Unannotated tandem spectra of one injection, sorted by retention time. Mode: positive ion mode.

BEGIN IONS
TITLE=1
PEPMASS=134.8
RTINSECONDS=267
44.7 260
58.9 68
72.8 999
80.9 93
88.8 841
90.7 64
104.7 81
106.9 168
116.8 523
119.0 50
120.0 121
123.8 172
END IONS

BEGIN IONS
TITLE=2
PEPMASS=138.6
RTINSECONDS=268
95.0 129
96.9 52
106.9 58
110.3 108
120.8 999
124.0 35
125.0 56
END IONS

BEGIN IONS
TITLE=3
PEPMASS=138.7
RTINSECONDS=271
93.0 103
94.9 118
120.0 226
120.7 999
END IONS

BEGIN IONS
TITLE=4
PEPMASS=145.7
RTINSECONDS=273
109.0 100
112.7 123
113.8 48
126.3 105
126.9 999
127.9 73
128.9 124
END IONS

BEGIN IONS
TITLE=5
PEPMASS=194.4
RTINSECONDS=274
71.7 49
88.9 82
114.8 34
133.8 35
138.0 214
150.9 34
170.8 33
175.2 50
176.8 999
179.7 80
194.1 109
END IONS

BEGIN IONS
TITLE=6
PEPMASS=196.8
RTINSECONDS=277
82.2 53
94.9 92
120.3 62
123.0 31
136.9 76
138.9 36
160.9 122
163.7 698
168.8 35
178.8 999
181.6 363
196.5 57
END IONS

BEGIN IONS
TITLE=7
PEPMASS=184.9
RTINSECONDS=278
56.9 78
82.7 36
106.9 117
114.8 60
123.2 83
127.0 115
129.2 46
134.4 66
137.7 58
138.8 116
142.7 37
148.9 437
152.8 240
156.1 46
165.9 98
166.9 999
169.5 94
END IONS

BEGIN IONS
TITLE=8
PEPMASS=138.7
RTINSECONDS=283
81.0 54
96.8 209
111.2 158
120.6 999
END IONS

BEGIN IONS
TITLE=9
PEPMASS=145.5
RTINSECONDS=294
74.0 120
84.7 88
88.8 187
97.1 55
98.7 122
109.0 65
112.9 122
126.5 280
128.8 999
END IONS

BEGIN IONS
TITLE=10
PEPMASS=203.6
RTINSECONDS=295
113.8 233
125.0 281
133.0 808
140.5 545
146.6 98
156.4 309
157.1 403
160.9 447
170.7 110
171.8 63
184.8 282
185.8 896
186.8 999
192.8 341
END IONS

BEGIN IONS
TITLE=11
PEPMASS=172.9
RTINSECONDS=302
56.8 89
59.7 59
80.7 42
82.9 51
95.0 124
98.9 70
111.7 74
112.4 63
113.0 95
122.1 34
126.7 82
129.3 136
136.2 99
136.9 46
137.8 114
140.8 245
142.6 105
144.9 68
153.9 357
154.7 999
159.8 76
167.8 163
END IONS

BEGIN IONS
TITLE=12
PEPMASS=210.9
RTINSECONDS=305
105.0 45
122.8 45
140.9 44
148.0 108
148.9 999
164.9 57
169.0 36
175.1 50
192.1 45
193.1 304
END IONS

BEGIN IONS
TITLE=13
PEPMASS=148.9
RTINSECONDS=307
58.6 166
68.4 290
72.8 120
87.0 51
106.0 103
116.0 341
116.7 999
130.1 184
130.8 333
131.9 145
132.7 37
134.4 464
136.7 31
138.0 194
148.7 484
END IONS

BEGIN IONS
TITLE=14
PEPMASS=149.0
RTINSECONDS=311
72.9 254
87.1 159
92.8 82
104.7 312
116.7 999
129.7 262
130.9 185
131.9 38
134.6 441
148.6 34
END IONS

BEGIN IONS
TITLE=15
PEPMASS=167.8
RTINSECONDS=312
93.6 32
97.0 32
122.9 56
148.9 170
149.8 101
150.8 999
152.6 108
END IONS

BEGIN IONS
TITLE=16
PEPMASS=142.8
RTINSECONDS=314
57.9 166
70.6 31
73.1 57
82.9 245
87.7 81
88.9 60
96.7 480
106.4 43
107.1 238
124.1 308
124.8 999
END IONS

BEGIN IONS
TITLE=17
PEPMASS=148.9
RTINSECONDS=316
58.9 47
72.9 579
89.8 201
94.5 87
101.5 146
104.7 146
105.4 48
106.5 234
116.7 999
119.9 48
120.8 91
123.1 111
130.8 508
134.6 286
148.6 397
END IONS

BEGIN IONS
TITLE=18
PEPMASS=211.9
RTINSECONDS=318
112.6 44
126.5 40
149.0 999
150.0 183
151.1 56
169.7 49
175.0 72
175.7 38
184.1 35
192.8 231
194.6 283
208.6 34
END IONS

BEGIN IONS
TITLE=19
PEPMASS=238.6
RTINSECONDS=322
107.2 43
132.8 45
144.6 39
162.9 999
164.0 126
188.4 41
203.1 36
220.2 150
220.9 255
223.6 80
224.5 43
228.6 31
END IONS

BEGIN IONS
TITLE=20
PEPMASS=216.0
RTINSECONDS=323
93.1 38
110.8 66
127.1 57
153.9 57
159.9 46
170.9 46
172.8 40
180.0 96
180.8 131
183.1 58
183.9 40
185.8 101
186.5 48
196.8 57
197.9 223
198.8 999
200.8 119
204.7 169
END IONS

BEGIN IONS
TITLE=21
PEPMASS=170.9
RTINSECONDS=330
82.8 77
92.6 34
97.0 54
110.9 51
114.6 31
124.9 40
134.3 37
135.0 109
138.5 81
152.1 123
152.9 999
END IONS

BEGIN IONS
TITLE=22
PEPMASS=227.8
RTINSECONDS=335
68.7 40
113.7 96
149.8 41
170.8 42
176.5 33
180.7 47
190.9 118
199.1 35
208.9 190
210.0 303
210.8 999
212.4 39
227.9 44
END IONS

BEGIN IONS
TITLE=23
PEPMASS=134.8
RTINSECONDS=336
43.7 49
44.8 151
58.8 104
72.0 78
72.8 560
88.9 999
101.7 56
106.8 101
115.7 50
116.7 667
118.0 74
120.1 154
120.8 52
134.8 145
END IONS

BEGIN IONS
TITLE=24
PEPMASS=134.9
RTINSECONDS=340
44.8 104
58.8 50
72.7 658
75.8 33
88.8 383
103.0 104
115.1 54
116.8 999
119.6 54
120.8 80
END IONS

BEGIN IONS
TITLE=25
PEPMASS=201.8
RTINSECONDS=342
88.8 44
93.2 43
110.9 31
112.8 31
129.0 41
156.8 38
158.9 41
165.0 215
167.1 88
168.9 36
172.3 48
182.8 146
184.1 269
184.8 999
186.7 78
END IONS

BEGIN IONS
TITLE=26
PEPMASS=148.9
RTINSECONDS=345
42.6 125
59.0 137
72.8 45
92.8 71
104.9 175
106.9 113
112.1 154
116.6 970
130.0 317
130.9 999
131.7 33
133.0 97
134.5 442
END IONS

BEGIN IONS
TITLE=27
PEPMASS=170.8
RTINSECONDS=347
92.9 37
95.0 34
110.9 61
124.8 66
126.9 49
138.8 104
152.0 200
152.8 999
155.9 78
END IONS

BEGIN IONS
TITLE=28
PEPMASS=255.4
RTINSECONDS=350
94.9 129
108.9 111
113.6 377
120.8 154
134.8 167
151.1 167
176.9 196
184.9 317
199.1 193
204.9 262
209.2 198
218.7 234
219.9 999
221.0 97
222.6 482
224.8 164
226.7 116
237.1 923
238.2 202
239.0 108
240.1 305
241.1 100
END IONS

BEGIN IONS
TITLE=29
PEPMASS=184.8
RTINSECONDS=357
81.1 41
92.7 119
96.5 30
106.9 88
124.6 42
126.8 53
130.7 32
137.2 49
148.1 180
149.0 324
151.9 49
152.7 145
156.0 100
166.1 311
166.9 999
END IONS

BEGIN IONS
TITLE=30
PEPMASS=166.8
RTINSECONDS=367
60.7 61
87.0 95
103.9 57
104.9 254
106.8 300
119.9 38
120.6 70
122.8 70
125.1 98
134.9 381
137.1 53
138.0 49
147.9 176
148.7 999
149.7 118
151.5 73
152.4 103
166.6 477
END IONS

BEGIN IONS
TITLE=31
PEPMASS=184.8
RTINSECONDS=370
98.7 30
100.8 64
106.9 30
108.9 46
120.8 30
129.0 42
138.7 40
148.8 105
152.9 50
166.0 110
166.8 999
169.8 74
184.7 35
END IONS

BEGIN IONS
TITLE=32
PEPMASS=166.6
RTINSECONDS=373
78.7 47
86.9 217
88.1 53
92.9 74
105.3 45
106.5 62
108.9 57
120.0 89
124.0 45
130.7 160
131.7 78
134.7 129
139.0 89
148.7 999
150.6 45
151.9 50
152.5 238
166.2 195
END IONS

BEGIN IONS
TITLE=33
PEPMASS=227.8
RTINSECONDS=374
97.1 122
106.8 45
114.3 56
121.0 37
123.0 44
138.8 43
141.0 30
164.6 35
168.6 52
176.8 99
190.9 66
194.9 51
197.0 47
208.2 50
209.1 230
210.2 179
210.9 999
215.7 79
216.8 75
END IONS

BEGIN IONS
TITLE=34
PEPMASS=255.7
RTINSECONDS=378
128.7 97
134.8 161
151.0 101
182.9 155
192.9 74
195.0 191
196.9 69
201.5 87
209.9 97
220.3 104
222.9 51
223.6 77
226.9 81
230.4 121
236.1 159
237.1 491
238.7 999
END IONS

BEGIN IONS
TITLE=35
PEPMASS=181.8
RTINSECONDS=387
93.2 67
105.0 95
122.8 178
138.2 52
144.9 67
148.8 263
149.8 58
153.1 121
161.6 309
162.9 415
163.9 365
164.7 999
167.6 220
170.4 64
END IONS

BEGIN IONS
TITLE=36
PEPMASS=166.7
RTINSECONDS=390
81.0 61
84.7 225
86.8 71
92.8 51
99.0 103
104.8 31
107.0 126
109.0 65
119.8 231
120.8 41
124.4 43
130.8 679
134.7 133
138.8 178
148.2 305
148.8 999
149.5 52
152.6 772
166.7 654
END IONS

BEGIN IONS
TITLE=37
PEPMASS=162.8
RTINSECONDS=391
56.9 71
58.7 112
82.5 38
86.7 31
88.9 218
100.7 86
104.9 598
106.8 999
116.9 36
117.9 49
119.0 58
120.6 66
126.6 267
143.7 43
144.7 625
145.5 50
147.9 53
END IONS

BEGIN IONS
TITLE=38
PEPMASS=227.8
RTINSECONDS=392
84.8 66
114.1 89
114.9 113
124.3 55
132.5 44
140.8 69
148.6 30
152.3 34
158.0 93
167.9 176
170.7 92
184.9 86
190.6 72
191.2 107
192.1 51
194.9 114
199.6 132
207.6 93
209.0 596
210.1 190
210.8 999
227.7 30
END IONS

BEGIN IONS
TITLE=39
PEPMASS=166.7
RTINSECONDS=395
86.9 79
93.0 102
107.1 136
124.7 141
130.8 310
131.6 33
148.8 999
149.8 111
150.9 55
152.6 519
166.4 96
END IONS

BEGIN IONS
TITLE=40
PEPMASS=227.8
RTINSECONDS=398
94.7 32
114.0 42
126.9 46
135.0 111
162.9 63
173.1 33
190.8 121
209.0 170
210.8 999
END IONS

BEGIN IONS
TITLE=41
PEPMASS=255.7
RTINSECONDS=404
122.9 39
126.9 39
152.2 59
171.1 166
178.0 55
178.7 41
195.0 65
202.5 49
210.8 57
219.0 34
219.8 132
220.7 178
228.5 40
237.1 337
238.7 999
END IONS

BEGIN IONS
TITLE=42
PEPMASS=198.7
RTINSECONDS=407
74.9 77
81.1 54
85.0 57
96.9 70
116.0 104
119.8 54
123.0 110
137.3 41
138.9 209
142.2 71
149.2 86
156.8 92
162.9 469
165.7 177
166.8 81
169.5 63
180.0 389
180.9 999
183.7 145
184.5 182
195.5 76
198.8 234
END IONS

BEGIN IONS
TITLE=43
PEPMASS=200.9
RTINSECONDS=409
85.4 69
111.1 85
125.9 80
137.2 133
138.9 129
140.7 92
144.8 68
150.8 44
153.6 45
154.6 93
163.3 31
164.8 161
168.6 282
172.5 182
181.4 73
182.0 35
182.9 999
184.0 87
186.8 250
200.7 118
END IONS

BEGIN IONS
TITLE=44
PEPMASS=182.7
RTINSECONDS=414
55.1 39
80.8 53
122.8 58
124.9 40
130.3 43
136.8 45
146.8 68
150.3 46
150.9 136
154.8 182
164.1 137
164.9 999
168.0 35
END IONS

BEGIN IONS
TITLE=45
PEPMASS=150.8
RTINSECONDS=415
44.8 328
88.3 459
88.9 541
106.7 212
120.5 130
121.9 77
123.1 238
132.7 999
133.5 311
END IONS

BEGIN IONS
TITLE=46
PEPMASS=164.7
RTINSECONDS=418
58.8 210
76.9 130
85.2 121
89.9 119
94.9 217
102.8 999
104.6 426
106.2 185
107.8 461
109.1 164
117.3 124
123.0 63
129.0 102
130.1 188
131.8 181
132.7 926
134.9 93
136.9 352
146.0 429
149.6 898
150.6 209
154.9 301
END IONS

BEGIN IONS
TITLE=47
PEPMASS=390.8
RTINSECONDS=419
112.0 107
149.0 999
162.9 62
164.6 74
166.8 651
260.0 106
260.7 242
277.7 67
278.8 761
294.3 44
300.0 69
310.6 47
339.3 48
END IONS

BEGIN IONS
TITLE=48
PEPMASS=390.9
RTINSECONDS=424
112.9 36
149.0 999
162.9 65
166.8 608
180.8 99
190.9 34
259.5 134
260.5 238
270.9 32
278.7 809
344.9 54
END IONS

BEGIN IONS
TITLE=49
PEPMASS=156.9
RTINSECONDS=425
80.5 41
83.1 49
92.9 37
96.8 148
98.8 71
120.3 48
124.7 149
128.8 61
137.6 48
138.8 999
140.7 102
END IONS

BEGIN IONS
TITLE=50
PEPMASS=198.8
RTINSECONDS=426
90.7 66
96.9 34
98.9 46
109.0 37
114.1 170
121.0 53
129.9 54
137.0 58
139.0 34
141.0 39
148.7 44
152.8 84
163.0 347
163.8 42
166.2 208
167.0 124
168.9 51
170.8 33
175.0 37
179.8 164
180.9 999
END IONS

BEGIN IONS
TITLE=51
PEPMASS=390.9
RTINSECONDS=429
112.8 77
149.0 949
163.0 67
166.2 35
166.8 731
180.8 86
260.4 204
278.8 999
300.5 35
377.1 34
END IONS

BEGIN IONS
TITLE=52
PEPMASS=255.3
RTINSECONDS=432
73.8 116
94.9 102
111.1 32
126.8 125
136.5 91
138.9 204
141.0 180
148.9 51
159.1 66
177.2 92
184.7 33
207.9 78
212.9 45
219.7 75
220.7 68
223.1 262
228.6 423
236.9 999
237.7 181
240.0 170
240.7 403
241.7 183
END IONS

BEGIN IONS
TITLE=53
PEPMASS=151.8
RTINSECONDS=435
88.7 123
106.7 76
110.0 77
119.8 42
122.9 37
132.8 136
134.2 319
134.8 999
END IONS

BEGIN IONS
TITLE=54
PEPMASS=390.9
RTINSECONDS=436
112.4 55
149.0 999
163.0 34
166.8 527
180.9 57
260.4 185
278.8 840
343.5 40
END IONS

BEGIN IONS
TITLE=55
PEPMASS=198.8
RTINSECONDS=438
80.8 79
84.7 40
98.2 46
110.8 78
119.2 99
126.8 124
138.7 99
148.6 44
150.4 54
151.9 37
152.9 144
161.5 36
162.9 268
164.1 35
165.4 32
166.1 72
166.9 138
169.2 55
177.8 38
179.7 162
180.9 999
184.6 110
END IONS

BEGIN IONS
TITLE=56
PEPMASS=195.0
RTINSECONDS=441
73.0 58
87.0 30
88.8 92
91.0 258
117.8 207
132.7 353
134.9 197
136.8 118
138.0 999
150.9 94
158.9 79
159.6 142
161.8 58
163.0 495
166.3 55
170.9 75
176.9 539
177.6 215
179.6 256
END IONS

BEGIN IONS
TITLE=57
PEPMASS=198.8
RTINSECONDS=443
69.0 49
95.6 34
97.4 53
134.9 100
157.2 46
161.9 32
162.8 197
165.8 33
166.7 184
168.9 58
170.7 45
179.8 128
180.7 999
184.6 51
196.2 31
END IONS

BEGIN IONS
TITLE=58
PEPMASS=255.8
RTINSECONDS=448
126.8 40
150.8 41
154.9 34
156.1 44
176.5 48
205.0 55
219.2 170
220.7 41
224.7 63
227.3 115
237.0 301
238.7 999
END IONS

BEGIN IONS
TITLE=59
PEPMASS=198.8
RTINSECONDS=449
106.7 40
114.1 52
126.9 48
127.9 32
136.7 30
143.0 76
151.2 37
152.7 46
156.6 37
162.1 81
163.1 186
166.6 190
179.9 141
180.9 999
183.7 42
184.5 157
194.7 46
END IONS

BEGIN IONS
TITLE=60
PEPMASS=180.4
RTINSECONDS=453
80.9 55
106.8 71
153.0 126
162.2 192
162.8 999
END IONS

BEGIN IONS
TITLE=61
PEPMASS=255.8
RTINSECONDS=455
110.9 63
113.6 53
145.3 34
149.2 46
152.8 57
154.6 34
171.0 47
202.9 46
205.0 102
214.0 93
216.2 58
219.1 187
219.8 52
220.7 148
222.0 40
229.0 93
237.1 513
238.8 999
252.0 40
255.9 65
END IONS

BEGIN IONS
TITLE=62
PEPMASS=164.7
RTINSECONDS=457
54.8 64
76.8 163
88.8 238
102.8 999
105.9 315
106.9 404
107.6 40
121.0 91
122.9 54
127.7 112
132.7 305
134.7 284
136.9 106
138.7 133
146.5 318
149.8 380
150.6 272
164.6 143
END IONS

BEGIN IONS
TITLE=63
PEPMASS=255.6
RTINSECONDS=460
95.8 75
106.7 265
120.9 179
124.8 54
128.7 94
136.6 55
149.2 110
174.7 83
180.9 323
183.9 71
202.2 35
204.8 51
206.2 88
219.0 234
219.8 138
222.7 57
237.1 388
237.8 139
238.9 999
240.0 35
241.4 266
END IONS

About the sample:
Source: Pseudomonas aeruginosa
Acquired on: LCQ Advantage
Strain: PA14
Treatment: taurolithocholic acid (TLCA)
Project: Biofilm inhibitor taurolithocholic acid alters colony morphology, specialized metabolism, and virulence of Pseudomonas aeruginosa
